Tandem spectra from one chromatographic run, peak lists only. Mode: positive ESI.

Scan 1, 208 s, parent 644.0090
129.093:10 187.145:7 204.037:9 207.959:8 264.029:8 299.142:8 350.919:10 353.918:8 382.987:10 439.193:10 441.405:7 508.010:9 523.322:9 540.051:7 542.615:7 564.381:10 564.717:9 580.052:7 580.126:7 607.273:8 642.344:9 644.003:100

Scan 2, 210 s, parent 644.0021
173.022:58 201.086:67 318.181:77 354.001:79 354.852:65 385.096:73 408.919:65 421.087:67 479.033:62 486.371:75 510.238:71 526.170:62 526.442:83 533.310:100 536.846:65 571.373:65 602.149:62 617.988:58 626.377:90 636.525:98 640.611:60 640.799:62

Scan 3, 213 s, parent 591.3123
211.123:7 264.030:7 343.167:100 344.137:8 344.173:14 348.667:7 413.666:8 461.007:7 466.228:8 466.261:7 470.836:7 471.705:8 475.128:7 481.464:7 482.951:9 515.020:10 516.932:8 521.629:8 532.178:11 570.251:8 588.696:8 591.312:22

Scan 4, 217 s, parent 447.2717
94.072:13 101.071:8 147.043:10 149.096:12 176.058:10 177.105:9 273.091:9 290.928:8 319.117:8 328.245:10 341.315:9 371.276:9 372.261:8 373.677:9 378.822:10 378.873:10 394.980:10 395.225:12 402.939:9 425.018:12 444.338:8 447.271:100

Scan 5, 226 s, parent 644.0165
240.083:8 300.207:9 306.837:8 320.743:9 341.156:8 358.292:11 373.884:9 379.426:10 393.971:12 413.107:9 416.370:8 438.732:10 445.924:9 495.423:16 502.224:11 522.465:12 547.137:13 569.886:9 584.250:11 600.851:10 624.710:10 644.013:100

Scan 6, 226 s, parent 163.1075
75.989:60 83.049:55 84.957:48 86.005:77 95.010:85 107.029:80 113.963:45 119.046:70 121.970:52 122.998:58 128.051:80 128.986:67 135.085:52 136.031:92 137.040:58 137.056:90 138.043:85 139.053:100 139.983:83 140.057:67 141.981:73 151.975:70

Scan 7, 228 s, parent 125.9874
84.958:100 101.906:7 102.947:5 102.971:6 120.957:10 120.997:7

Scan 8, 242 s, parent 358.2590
115.076:9 131.151:9 137.133:9 162.135:11 179.077:9 202.954:8 211.120:10 219.049:14 234.024:9 266.149:8 269.011:8 275.197:11 293.003:9 302.938:9 303.011:8 312.139:10 314.007:8 327.988:12 329.971:9 331.986:12 356.272:14 358.262:100

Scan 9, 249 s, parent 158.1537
74.927:4 76.926:9 102.092:6 106.990:16 112.078:7 117.932:5 117.953:5 125.001:12 135.008:5 135.949:3 137.077:5 151.977:5 158.153:100

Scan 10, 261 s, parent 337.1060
82.073:8 85.964:7 151.002:8 159.004:6 164.995:9 178.929:5 218.995:5 235.049:8 237.051:6 254.923:6 258.895:6 274.125:7 276.915:5 298.907:6 302.298:8 302.778:8 313.102:6 313.210:6 314.361:8 331.216:7 335.167:7 337.106:100

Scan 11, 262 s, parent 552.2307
160.085:6 248.000:8 257.071:7 283.905:8 395.221:8 407.500:7 412.251:6 413.234:59 431.253:13 437.242:7 438.303:8 469.194:7 487.995:6 493.195:12 493.250:7 509.028:8 511.194:11 512.213:7 529.214:100 530.143:7 530.222:33 542.939:7

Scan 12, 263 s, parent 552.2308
155.046:12 163.150:9 215.183:9 299.103:10 313.151:7 395.234:29 397.076:8 413.238:55 414.238:13 431.239:20 432.256:9 458.453:15 459.085:8 493.187:13 494.073:8 500.333:8 503.274:9 508.013:10 511.208:23 512.200:17 529.216:100 530.222:37

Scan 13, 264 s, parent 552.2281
143.076:8 216.114:7 233.087:8 273.001:10 312.154:8 319.153:8 363.255:8 395.220:14 413.237:53 414.237:21 431.251:20 432.252:12 444.161:8 493.159:8 493.198:20 511.201:35 512.205:12 528.769:8 529.212:100 530.217:20 531.216:9 533.223:8

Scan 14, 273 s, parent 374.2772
119.085:3 145.100:6 157.100:3 159.116:5 161.132:3 171.116:2 173.134:3 199.149:5 213.164:7 227.180:5 239.180:8 245.153:8 247.171:3 254.204:7 255.209:3 273.185:3 319.245:3 337.253:5 355.263:100 356.267:28 357.271:4 374.278:8

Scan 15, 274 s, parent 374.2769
133.101:3 145.101:6 147.117:3 157.102:3 159.116:5 173.132:3 185.133:4 199.148:4 213.163:5 227.146:3 227.179:4 239.180:9 245.154:8 247.170:2 254.203:5 255.211:3 273.186:3 337.254:6 355.263:100 356.266:22 357.269:3 374.274:9

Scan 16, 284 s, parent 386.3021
81.072:56 85.028:100 95.086:59 96.090:69 120.034:41 123.115:39 177.008:52 184.180:43 219.169:56 233.079:61 275.068:46 289.798:44 289.931:54 301.070:44 303.085:43 314.847:61 343.870:46 357.132:46 365.995:46 368.324:44 381.133:54 384.716:70

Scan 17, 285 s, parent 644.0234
279.045:75 362.832:60 384.987:81 395.217:100 404.999:85 461.064:58 512.151:69 518.916:67 537.732:58 548.046:67 557.761:71 567.000:60 571.096:65 572.478:58 572.801:67 581.992:60 582.095:69 595.282:62 605.240:71 610.000:62 610.525:62 640.030:81

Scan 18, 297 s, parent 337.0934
85.059:65 134.926:55 136.922:48 158.075:45 193.034:40 201.949:58 205.078:60 233.082:62 265.132:50 275.111:43 289.093:88 289.157:45 313.202:65 314.972:62 321.206:55 327.037:75 331.209:100 332.222:40 335.183:72

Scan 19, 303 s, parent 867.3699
119.083:2 142.106:2 171.139:2 272.096:2 274.056:2 281.010:2 312.987:2 438.659:2 453.029:2 453.062:2 453.168:100 454.171:27 455.171:13 456.161:3 471.165:3 485.026:2 492.969:2 580.974:2 599.522:2 613.182:2 648.117:2 848.962:2

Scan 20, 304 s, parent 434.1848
103.059:8 119.086:100 135.080:52 136.080:11 166.043:9 175.045:7 182.081:7 241.114:7 281.108:7 281.139:7 282.040:8 300.109:28 301.112:11 303.124:11 315.120:7 335.865:6 367.142:43 367.654:7 370.130:6 397.243:7 415.206:54 416.225:12

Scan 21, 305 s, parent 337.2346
117.998:70 125.023:57 125.120:52 144.993:33 149.063:31 187.068:39 190.964:33 204.911:41 207.018:33 257.078:34 265.111:30 269.064:33 306.121:38 309.130:28 312.924:51 315.139:52 321.041:39 328.931:31 330.234:30 335.231:33 337.237:100

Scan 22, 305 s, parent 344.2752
85.027:87 86.031:4 95.001:5 144.104:4 149.064:5 163.083:9 191.967:7 203.101:7 209.017:5 224.171:4 249.263:6 255.149:4 282.078:4 283.106:6 285.207:17 286.197:5 298.853:4 302.026:8 315.114:4 316.897:4 325.252:9 344.280:100

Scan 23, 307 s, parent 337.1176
110.975:44 114.913:48 158.925:34 207.024:55 207.064:47 215.091:26 231.109:31 242.081:32 246.072:32 247.920:42 257.148:39 267.976:31 279.096:48 291.849:44 298.925:27 308.170:32 313.126:32 313.207:100 335.041:29 335.182:29

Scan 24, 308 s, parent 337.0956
98.986:85 117.996:61 141.003:66 159.024:61 179.003:51 179.925:44 201.005:54 204.882:63 217.111:54 219.086:59 245.156:49 249.923:61 254.107:85 261.923:44 273.072:56 321.016:49 330.763:46 330.919:44 331.217:100 332.307:44 333.660:44 335.195:49

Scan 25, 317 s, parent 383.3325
117.994:9 119.082:13 121.103:35 133.061:9 140.080:13 175.151:23 205.154:9 209.122:11 215.177:12 242.087:11 244.215:9 246.232:9 284.961:9 303.220:11 308.198:11 331.217:15 340.948:10 349.004:10 365.321:15 370.024:16 381.122:9 383.337:100

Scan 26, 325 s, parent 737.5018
85.041:3 109.064:2 157.098:2 184.071:5 186.073:5 193.121:4 215.015:3 274.976:4 317.177:4 364.797:3 371.165:3 403.201:3 428.220:2 437.224:3 469.175:4 494.670:3 583.241:3 592.766:2 599.435:3 600.576:4 640.931:3 737.502:100

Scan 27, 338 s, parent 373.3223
85.027:100 93.068:12 97.013:9 109.094:9 118.049:10 145.107:9 181.089:10 211.203:17 268.264:9 307.985:10 313.242:23 336.287:19 338.008:10 348.008:9 349.000:9 350.197:9 354.304:18 355.310:10 358.004:21 365.021:13 371.206:16 371.282:17

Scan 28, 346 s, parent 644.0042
154.930:58 171.008:34 172.942:48 213.974:50 215.969:32 282.111:23 317.029:27 317.067:39 368.338:21 374.076:25 410.094:30 512.201:23 539.278:100 540.276:52 541.282:23 557.283:95 560.085:25 563.406:30 598.300:23 599.325:27 616.321:25 638.771:23

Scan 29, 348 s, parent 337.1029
123.077:8 149.029:11 149.093:8 175.154:9 195.122:9 260.057:6 265.956:6 274.869:9 282.898:8 289.154:8 290.942:9 295.369:7 302.117:8 308.290:6 308.917:8 309.895:10 317.990:6 320.228:5 320.287:7 324.887:7 335.201:8 337.104:100

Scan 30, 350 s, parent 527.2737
142.939:100 155.009:7 160.950:13 198.964:6 238.994:6 263.089:7 264.930:8 277.015:6 299.127:8 328.900:6 336.957:6 338.890:6 341.305:46 342.324:13 355.093:6 393.201:8 421.282:15 456.873:6 479.289:9 497.001:6 498.070:6 505.484:9

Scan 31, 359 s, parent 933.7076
243.089:7 244.094:2 261.100:7 262.108:2 319.195:11 337.142:2 337.206:44 338.210:6 339.203:2 343.223:6 355.127:1 355.174:3 355.218:81 356.221:14 357.221:2 373.228:11 374.229:2 487.749:1 635.457:100 636.458:38 637.467:11 912.216:1

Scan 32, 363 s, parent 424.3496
85.027:10 87.027:6 135.984:6 151.045:7 153.018:6 173.138:6 174.041:8 177.079:13 212.089:5 218.017:7 258.207:6 288.912:9 296.019:7 331.214:5 337.198:18 349.028:8 379.144:7 384.261:6 389.296:7 394.450:7 422.345:11 424.345:100

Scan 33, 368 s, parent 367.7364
95.052:19 104.106:34 130.999:27 171.942:19 184.069:53 189.165:27 198.969:24 239.129:22 240.095:18 257.144:24 275.154:100 276.159:18 277.153:46 286.157:29 293.167:39 296.060:23 297.167:30 303.151:25 316.187:21 331.210:23 343.238:21 366.130:19

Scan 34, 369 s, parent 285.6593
76.042:41 91.040:36 95.083:48 104.105:100 127.033:41 130.999:34 167.047:39 184.066:47 190.965:94 210.969:36 214.910:41 217.065:50 228.982:39 254.998:47 267.807:56 275.149:44 275.816:36 275.982:36 276.152:42 277.150:42 281.056:39 281.078:38

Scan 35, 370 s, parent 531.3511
107.885:9 154.941:9 191.178:12 198.963:7 235.060:9 249.022:10 295.025:8 302.078:8 333.295:7 346.148:7 368.162:7 388.707:14 394.033:7 396.771:11 431.248:15 433.050:7 451.249:7 468.040:9 481.734:11 508.877:9 519.033:11 531.356:100

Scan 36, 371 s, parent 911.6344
120.082:10 212.937:11 245.126:7 262.075:7 288.057:8 311.184:7 317.055:7 456.760:15 458.049:8 469.235:9 478.228:7 496.335:20 497.348:9 514.077:8 518.323:10 578.599:7 592.361:9 718.402:7 760.233:9 830.612:10 895.461:11 911.629:100

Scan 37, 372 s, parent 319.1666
97.101:7 107.048:9 109.102:8 146.088:6 175.993:6 183.049:15 199.008:7 199.107:10 203.005:8 229.146:7 240.085:14 269.949:8 270.909:8 274.009:7 277.103:10 278.943:6 285.874:9 293.165:9 305.092:7 316.132:11 317.085:7 319.166:100

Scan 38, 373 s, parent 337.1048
99.985:6 106.065:5 109.057:5 133.065:9 141.966:5 149.078:5 180.035:5 192.966:7 232.118:4 241.050:5 248.900:4 253.137:5 257.121:5 258.911:7 263.003:6 267.045:7 291.008:5 301.912:5 313.266:5 317.091:7 319.183:4 337.106:100

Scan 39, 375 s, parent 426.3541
85.028:45 98.104:6 167.028:6 191.106:6 195.136:6 239.063:11 250.117:7 285.235:6 293.113:7 301.113:6 301.900:6 315.146:6 329.127:6 336.044:6 341.996:6 371.068:7 387.205:11 392.081:6 395.724:7 403.230:8 424.339:90 426.356:100

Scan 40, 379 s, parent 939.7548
321.211:10 322.216:2 339.221:43 340.224:7 341.226:1 343.216:1 345.238:10 357.231:47 358.235:9 359.238:2 361.225:1 375.242:21 376.246:4 639.487:100 640.490:40 641.491:10 642.497:1 643.481:2

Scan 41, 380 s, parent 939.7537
321.211:7 322.215:2 339.221:32 340.224:6 345.238:9 357.232:41 358.236:9 375.241:19 376.246:4 639.487:100 640.491:40 641.491:9 642.495:2

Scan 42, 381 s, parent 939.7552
321.213:6 322.218:2 323.259:1 339.220:31 340.226:7 343.215:1 345.238:5 357.232:45 358.236:10 359.236:2 361.233:2 375.240:24 376.248:5 639.331:1 639.488:100 639.560:1 640.395:2 640.495:36 641.489:9 642.499:2 643.466:1 645.483:1

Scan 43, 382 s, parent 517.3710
104.108:9 106.048:4 125.002:4 184.074:9 191.181:4 213.054:6 256.014:4 348.873:3 356.713:5 357.240:4 373.195:3 402.261:3 406.876:3 436.377:4 458.662:4 459.176:3 459.248:4 461.110:3 488.153:4 515.294:5 515.372:3 517.373:100

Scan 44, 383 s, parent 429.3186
85.028:8 118.919:5 133.976:3 266.135:4 269.191:3 271.207:3 334.100:4 334.777:4 339.234:3 340.235:4 348.661:3 356.189:6 357.194:4 359.177:4 360.236:5 377.251:6 382.177:3 387.197:5 397.041:5 426.357:6 427.359:12 429.318:100

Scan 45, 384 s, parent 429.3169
85.027:18 85.064:4 121.098:4 158.964:4 175.100:4 212.979:6 237.073:4 271.005:5 275.002:3 341.224:5 357.237:4 366.206:4 415.324:5 418.220:4 425.189:4 426.358:13 427.015:5 427.170:4 427.262:7 427.309:5 427.362:29 429.315:100

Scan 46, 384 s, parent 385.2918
93.061:7 153.124:5 189.171:7 233.986:7 247.240:6 247.939:5 254.954:5 255.032:9 261.120:8 276.998:8 294.300:10 302.258:5 324.330:6 325.235:5 339.134:6 339.225:4 342.978:4 345.243:6 357.233:7 361.028:5 380.989:4 385.291:100

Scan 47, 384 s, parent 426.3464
85.027:100 136.914:9 144.100:11 161.075:13 200.975:9 227.133:9 239.153:16 260.147:10 268.068:9 314.240:13 317.011:12 339.221:23 355.211:10 357.231:30 358.236:28 365.246:11 367.258:9 367.285:10 375.241:16 391.061:9 411.155:10 424.330:36

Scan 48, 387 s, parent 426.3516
81.031:4 85.026:17 115.074:5 124.991:4 139.114:5 153.161:4 182.937:4 197.990:4 241.103:4 264.039:4 280.279:3 288.920:6 339.213:5 351.250:4 366.157:5 367.292:3 373.233:4 375.226:4 392.704:5 407.002:4 424.344:7 426.357:100

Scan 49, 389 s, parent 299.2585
87.067:11 99.047:10 101.058:9 101.098:10 107.083:18 111.117:16 115.960:9 123.117:19 137.130:10 141.123:14 151.111:17 153.124:11 170.169:10 215.035:9 235.243:12 253.255:23 263.244:11 281.028:12 281.245:20 282.245:11 282.291:14 299.262:100

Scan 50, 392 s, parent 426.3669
85.027:100 98.102:16 144.104:19 175.003:15 187.023:17 207.063:29 216.979:17 224.168:18 264.269:23 293.001:14 304.188:20 311.216:18 331.222:22 337.195:15 341.959:17 355.225:17 358.112:16 367.104:18 371.174:18 385.773:15 407.208:17 424.347:41

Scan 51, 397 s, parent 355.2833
77.006:8 83.088:8 95.016:16 97.104:6 121.099:7 161.137:6 163.152:9 169.027:6 170.047:7 184.076:7 196.032:8 209.220:5 220.227:6 220.939:13 221.957:9 242.036:10 249.228:8 252.192:8 265.151:6 331.305:6 343.234:6 355.280:100

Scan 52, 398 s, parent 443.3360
117.996:7 172.951:6 183.023:8 210.967:5 211.135:7 219.052:6 301.207:4 324.241:6 326.240:5 338.234:4 348.984:8 367.038:9 369.779:6 371.064:5 384.234:7 391.362:7 401.239:7 414.776:5 428.319:9 440.762:4 441.268:5 443.333:100

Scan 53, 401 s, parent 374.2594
93.072:8 99.025:7 108.089:7 112.026:10 112.995:8 119.084:6 123.114:9 144.087:8 149.135:6 161.015:8 167.065:8 169.042:6 206.127:6 243.144:28 246.237:7 263.241:25 264.957:6 319.199:12 337.196:6 372.204:6 372.306:13 374.260:100

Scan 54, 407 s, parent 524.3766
115.958:3 173.020:4 183.845:3 184.073:100 184.982:3 185.073:4 235.088:3 258.113:3 260.054:3 327.011:2 339.284:3 341.307:14 342.310:5 365.127:3 421.278:7 440.171:2 459.148:3 476.327:2 494.531:2 503.934:2 509.360:2 524.370:23

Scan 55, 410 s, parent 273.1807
82.070:7 83.085:6 88.039:8 95.012:6 97.102:6 130.071:5 178.087:6 212.210:6 229.094:9 229.149:8 230.224:7 231.121:5 231.218:7 244.118:6 251.044:5 254.245:6 262.046:7 269.093:7 271.313:5 273.180:100

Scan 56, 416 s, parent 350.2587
75.046:3 85.100:4 93.020:4 99.020:4 109.100:5 112.029:28 121.034:9 131.002:5 149.013:5 167.024:4 223.049:17 231.144:37 232.147:4 239.238:6 240.249:3 295.192:3 313.201:9 313.271:4 331.217:18 332.224:4 348.156:3 350.260:100

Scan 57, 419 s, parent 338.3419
81.069:34 107.090:31 109.097:29 147.113:29 156.136:28 158.987:26 169.053:41 184.073:56 213.207:46 231.064:28 233.175:43 235.240:28 237.184:26 247.238:29 265.243:28 286.869:29 321.292:51 329.170:29 329.201:50 330.211:41 336.182:34 338.343:100

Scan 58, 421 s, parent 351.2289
89.943:7 93.037:5 93.070:6 117.071:10 155.041:7 184.073:8 209.951:7 227.047:10 239.079:6 245.148:8 256.265:10 264.267:14 265.277:19 288.153:7 291.155:10 313.198:6 329.207:7 331.223:14 335.291:7 339.216:6 349.186:6 351.231:100

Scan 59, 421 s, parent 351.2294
95.079:17 109.100:25 112.029:17 129.064:23 149.012:33 184.073:70 196.978:19 198.979:20 201.165:25 227.138:32 240.155:18 279.122:19 287.035:20 311.158:17 314.277:30 315.269:22 316.201:19 331.204:48 331.292:28 331.904:23 333.206:23 351.226:100

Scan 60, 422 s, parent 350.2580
85.097:6 109.097:4 112.027:6 112.991:4 135.082:6 147.114:4 167.023:6 184.049:4 184.079:6 205.201:5 223.044:13 239.186:4 239.236:5 240.132:6 240.156:4 243.114:4 243.953:6 313.208:15 331.179:8 331.214:9 348.275:6 350.258:100

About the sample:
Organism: Homo sapiens
Acquired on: impact
Preparation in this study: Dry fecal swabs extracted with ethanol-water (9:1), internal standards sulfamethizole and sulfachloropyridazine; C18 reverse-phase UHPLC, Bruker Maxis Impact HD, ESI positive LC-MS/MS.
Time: day 0
Method: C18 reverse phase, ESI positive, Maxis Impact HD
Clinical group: healthy
Material: feces
Extract: ethanol-water (9:1)
Project: Malawi Legume Study
Tags: Stool, metabolomics
